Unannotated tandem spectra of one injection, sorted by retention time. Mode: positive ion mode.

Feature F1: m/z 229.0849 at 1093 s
strong (>30%): 229.0878
medium (5-30%): 141.9581 167.0909 176.0948 183.0482 183.1711 185.1027 187.9812 211.1346 211.1697

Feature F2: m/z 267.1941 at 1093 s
strong (>30%): 121.0650 221.1541 249.1868 267.1949
medium (5-30%): 147.0637 153.1218 219.1450 221.0465 225.1142 249.1392

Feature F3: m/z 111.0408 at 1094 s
strong (>30%): 69.0713 111.0441
medium (5-30%): 93.0765
weak (<5%): 67.0569

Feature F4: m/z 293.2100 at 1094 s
strong (>30%): 275.2004 293.2084
medium (5-30%): 149.1008 159.1178 185.1288 221.1498 235.1716 239.1794 257.1891 275.1619

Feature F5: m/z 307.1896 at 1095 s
strong (>30%): 217.1424 219.0477 219.1589 265.2025 289.1823
medium (5-30%): 140.9991 205.1227 245.1773 247.1331 247.1892

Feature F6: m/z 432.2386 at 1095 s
strong (>30%): 414.2997
medium (5-30%): 105.0678 121.0649 267.1175 321.2490 321.2804 339.2654 339.2860 387.1801 432.2422

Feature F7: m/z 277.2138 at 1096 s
strong (>30%): 217.1415 219.0477 277.2141
medium (5-30%): 117.0729 141.0022 149.1306 219.1568 259.1751
weak (<5%): 241.1524 241.1947

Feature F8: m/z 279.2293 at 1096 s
strong (>30%): 149.0239
medium (5-30%): 205.0852 219.0483 261.2255

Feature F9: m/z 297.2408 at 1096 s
strong (>30%): 279.2354 281.0527
medium (5-30%): 133.0996 173.1296 222.1803 243.2214 261.1807 261.2238 297.2405
weak (<5%): 163.1043

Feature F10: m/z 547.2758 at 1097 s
strong (>30%): 120.0577 547.2802
medium (5-30%): 123.1165
weak (<5%): 202.1306 217.1763 322.7848 353.2223

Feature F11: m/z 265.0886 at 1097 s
strong (>30%): 217.1428 219.0480 219.1600
medium (5-30%): 141.0006 149.0758 209.1144 237.1753 245.1752 247.1863
weak (<5%): 119.0882

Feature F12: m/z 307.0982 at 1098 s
strong (>30%): 217.1427 219.0488 219.1569
medium (5-30%): 141.0008 245.1738 247.1881 265.1987 289.1885

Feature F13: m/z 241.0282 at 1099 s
strong (>30%): 241.0300
medium (5-30%): 153.0884 153.1283 223.1696
weak (<5%): 195.0666 199.0807 223.0995 223.2122 224.1739 225.0361

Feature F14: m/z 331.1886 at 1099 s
strong (>30%): 331.1897
medium (5-30%): 277.2179 295.2331
weak (<5%): 113.0980 139.1158 147.1150 157.1198 183.0442 185.1220 313.2355

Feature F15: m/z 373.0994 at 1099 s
strong (>30%): 268.9951 357.0681
medium (5-30%): 268.0109 355.2609
weak (<5%): 73.0483 266.9931 267.9974 355.2968

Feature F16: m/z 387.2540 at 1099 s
strong (>30%): 369.2435
medium (5-30%): 105.0700 311.2035 351.2339

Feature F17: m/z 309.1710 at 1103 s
strong (>30%): 149.0607 161.0602 161.0967 203.1086 273.1876 291.1979
medium (5-30%): 105.0347 221.1200 221.1557 233.1555

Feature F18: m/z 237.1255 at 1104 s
strong (>30%): 217.1411 219.1580 237.1289
medium (5-30%): 105.0336 179.1081 191.0905 191.1383
weak (<5%): 91.0580 191.1052 219.1845

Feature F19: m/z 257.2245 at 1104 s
strong (>30%): 257.2277
medium (5-30%): 203.1425 221.1540 239.1661
weak (<5%): 135.1152 149.1325 155.0739 175.1436 179.1467 221.1762

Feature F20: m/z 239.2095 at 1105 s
strong (>30%): 165.0545 183.0645 221.1537 222.1855
medium (5-30%): 137.0600 161.1316 185.1317 194.1918 203.1434 239.2108

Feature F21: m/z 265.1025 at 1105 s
strong (>30%): 217.1413 219.1558
medium (5-30%): 100.0774 219.0490 245.1748 247.1868 265.1035
weak (<5%): 149.0789

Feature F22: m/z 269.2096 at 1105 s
strong (>30%): 153.0889 191.1843 205.1965 223.0597 233.1812 251.2016
medium (5-30%): 195.0977 207.0324 215.1792 223.1689

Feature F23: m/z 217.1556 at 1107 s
strong (>30%): 111.1169 199.1682
medium (5-30%): 69.0711 89.0592 129.0726 129.1276 155.0718 173.0842 181.1149 199.1338

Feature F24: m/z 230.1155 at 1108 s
strong (>30%): 230.1193
medium (5-30%): 184.1104 188.9852 212.1024
weak (<5%): 142.9365 144.0717 160.9498 184.0795 194.0990 212.1155

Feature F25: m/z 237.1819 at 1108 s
strong (>30%): 217.1386 219.1583 237.1842
medium (5-30%): 95.0864 135.1181 201.1642
weak (<5%): 175.1504 181.1221 219.1317 219.2114

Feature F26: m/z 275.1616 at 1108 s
strong (>30%): 257.1930 275.1632
medium (5-30%): 109.1030 123.1131 147.1185 149.1329 159.1230 165.1697 231.1746 239.1769

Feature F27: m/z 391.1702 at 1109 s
strong (>30%): 184.0978 309.2635 355.2608 373.2906
medium (5-30%): 137.0992 149.0187 153.0903 161.1343 327.2656 373.2692

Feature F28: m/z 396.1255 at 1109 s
strong (>30%): 213.0380 349.1268 396.1259
medium (5-30%): 202.1114 224.2001 308.0980 351.0874 378.3069

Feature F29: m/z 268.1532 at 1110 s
strong (>30%): 177.0550 223.0938 227.1056 233.1371
medium (5-30%): 136.0638 222.1842 224.1037 250.1693 250.1887 251.0759

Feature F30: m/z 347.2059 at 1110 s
strong (>30%): 113.0598
medium (5-30%): 123.1167 145.1190 185.0755 189.1334 200.1611 289.0772 329.1742 329.2145 330.1825

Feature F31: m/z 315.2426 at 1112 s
strong (>30%): 227.1048 279.2218 297.2360
medium (5-30%): 149.1359 189.1394 209.1648 243.2150 261.2127 269.0941 279.2453

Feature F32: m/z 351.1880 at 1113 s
strong (>30%): 141.0936 263.1343 290.2528 333.2101 334.2334 335.2227
medium (5-30%): 142.0918 277.0430 333.1781 333.2634

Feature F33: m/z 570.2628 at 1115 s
strong (>30%): 278.0987 308.1100 367.1568
medium (5-30%): 238.0707 264.0818 297.0789 322.1570 349.1443 366.1511 570.2683

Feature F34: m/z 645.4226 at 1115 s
strong (>30%): 335.2180
medium (5-30%): 333.1832

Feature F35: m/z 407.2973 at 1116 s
strong (>30%): 57.0368 99.0827 157.1224
medium (5-30%): 59.0543 115.0754 361.1399 365.1714 371.2668 389.1388 389.2613

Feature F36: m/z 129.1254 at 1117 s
strong (>30%): 111.1186 129.1280
medium (5-30%): 69.0728 73.0675
weak (<5%): 55.0578 57.0764 59.0539 71.0887 85.1002

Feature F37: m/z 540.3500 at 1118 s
strong (>30%): 216.1266 326.2343
medium (5-30%): 123.1132 202.1019 336.2241 352.2508

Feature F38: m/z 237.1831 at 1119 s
strong (>30%): 217.1401 219.1559 237.1853
medium (5-30%): 95.0855 109.1011 159.1150 175.1494 181.1222 191.1749 201.1662

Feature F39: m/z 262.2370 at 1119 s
strong (>30%): 158.0057 158.9754 204.0450 217.1686 219.1356 221.1499 221.1643
medium (5-30%): 164.1489 209.1945 244.0797

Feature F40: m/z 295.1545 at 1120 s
strong (>30%): 277.2174
medium (5-30%): 135.1181 137.0970 241.1958 249.2198 259.2081
weak (<5%): 185.1232

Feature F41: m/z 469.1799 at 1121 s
strong (>30%): 469.1815
medium (5-30%): 319.1155 353.2294
weak (<5%): 133.0644 297.1364 351.1917 410.1922 411.2625 428.2188 451.3002

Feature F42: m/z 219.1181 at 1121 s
strong (>30%): 191.0900 217.1432
medium (5-30%): 163.1550 173.0803 175.0945

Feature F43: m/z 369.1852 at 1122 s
strong (>30%): 369.1884
medium (5-30%): 351.1883
weak (<5%): 105.0713 123.0819 229.1506 277.2206 281.0746 297.1620 333.1884 351.2709

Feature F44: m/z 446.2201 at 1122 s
strong (>30%): 341.0233 342.0197
medium (5-30%): 60.0584 119.0876 147.0659 304.1427 358.2825 429.1895 430.0741 430.0959

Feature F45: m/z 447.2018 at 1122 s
strong (>30%): 133.0643 343.0204
medium (5-30%): 147.0667 279.1263 297.1305 359.2524 411.3023 429.2412 429.2657 431.0959

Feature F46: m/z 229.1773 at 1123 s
strong (>30%): 229.1738
medium (5-30%): 183.1358 211.1702
weak (<5%): 127.0750 155.1448 173.1523 175.1495 183.1119 193.1666 211.1224

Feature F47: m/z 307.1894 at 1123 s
strong (>30%): 217.1416 219.1575 265.2012
medium (5-30%): 229.1932 245.1753 247.1919 271.2028 289.1797 289.2114 289.2610

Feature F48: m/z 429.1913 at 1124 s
strong (>30%): 119.0850 133.0651
medium (5-30%): 69.0335 99.0471 111.0446 129.0573 147.0683 149.0561 387.2440 391.1825

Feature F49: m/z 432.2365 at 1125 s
strong (>30%): 105.0693 121.0644 387.1814
medium (5-30%): 134.0722 147.0659 267.1201 281.1021 414.2347 414.3087 432.2323

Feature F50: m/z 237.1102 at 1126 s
strong (>30%): 217.1415 219.1576
medium (5-30%): 95.0892 99.0443 109.1023 201.1669 219.1118
weak (<5%): 149.0735 177.1647 219.0883

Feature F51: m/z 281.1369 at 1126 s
strong (>30%): 99.0442 199.1501 213.1679
medium (5-30%): 119.0475 150.0265 151.0327 207.1083 211.1521 235.1719 281.1360

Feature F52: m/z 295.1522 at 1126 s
strong (>30%): 277.2155
medium (5-30%): 85.0655 99.0802 149.0225 151.1106 161.1305 163.1119 179.1415 241.1963 259.2082

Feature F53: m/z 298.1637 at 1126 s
strong (>30%): 99.0448 282.0526
medium (5-30%): 133.0625 134.0680 266.0181 280.1226 280.2370 281.0501 281.1273 281.1427

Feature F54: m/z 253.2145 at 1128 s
strong (>30%): 235.1702
medium (5-30%): 139.0755 169.0885 175.1497 189.1644 193.1613 195.1380 197.0814 207.1754 217.1616

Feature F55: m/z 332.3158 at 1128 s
strong (>30%): 332.3174
medium (5-30%): 279.2354
weak (<5%): 122.0812 250.1412 274.1288 286.2178 297.2489 314.1833 314.2004 314.2204

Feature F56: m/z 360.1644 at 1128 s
strong (>30%): 113.0602
medium (5-30%): 55.0218 123.1160 270.2732 271.1330 272.2713 314.1864 333.1841 360.1649
weak (<5%): 325.1870

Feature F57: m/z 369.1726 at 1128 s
strong (>30%): 105.0709 323.1728 333.1812 351.1875
medium (5-30%): 121.0635 210.0885 281.0465 323.2651 333.2222 349.1816

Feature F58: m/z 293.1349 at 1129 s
strong (>30%): 275.2023 293.1372
medium (5-30%): 177.1269 229.1945 239.1797 247.2024 257.1941
weak (<5%): 151.1138 163.1127 171.1030

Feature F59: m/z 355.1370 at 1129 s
strong (>30%): 355.1396
medium (5-30%): 337.2523
weak (<5%): 193.1212 197.0801 223.0975 239.1763 241.1582 245.1615 266.9987 319.2378

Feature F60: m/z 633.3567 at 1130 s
strong (>30%): 633.3531
medium (5-30%): 216.1218 419.2341 597.3900
weak (<5%): 123.1181 136.0532 159.0613 216.1384 383.2635 419.2670

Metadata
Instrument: TripleTOF 5600
Preparation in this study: Cell-free supernatant lyophilized, extracted with cold acetone, resuspended in water:acetonitrile 95:5. Phenyl-Hexyl nanoLC, TripleTOF 5600+ ESI positive, data-dependent acquisition.
Sample: treatment: 1 M NaCl (optimal); method: TripleTOF 5600+ positive, Phenyl-Hexyl nanoLC; material: culture medium; run type: medium control
Project: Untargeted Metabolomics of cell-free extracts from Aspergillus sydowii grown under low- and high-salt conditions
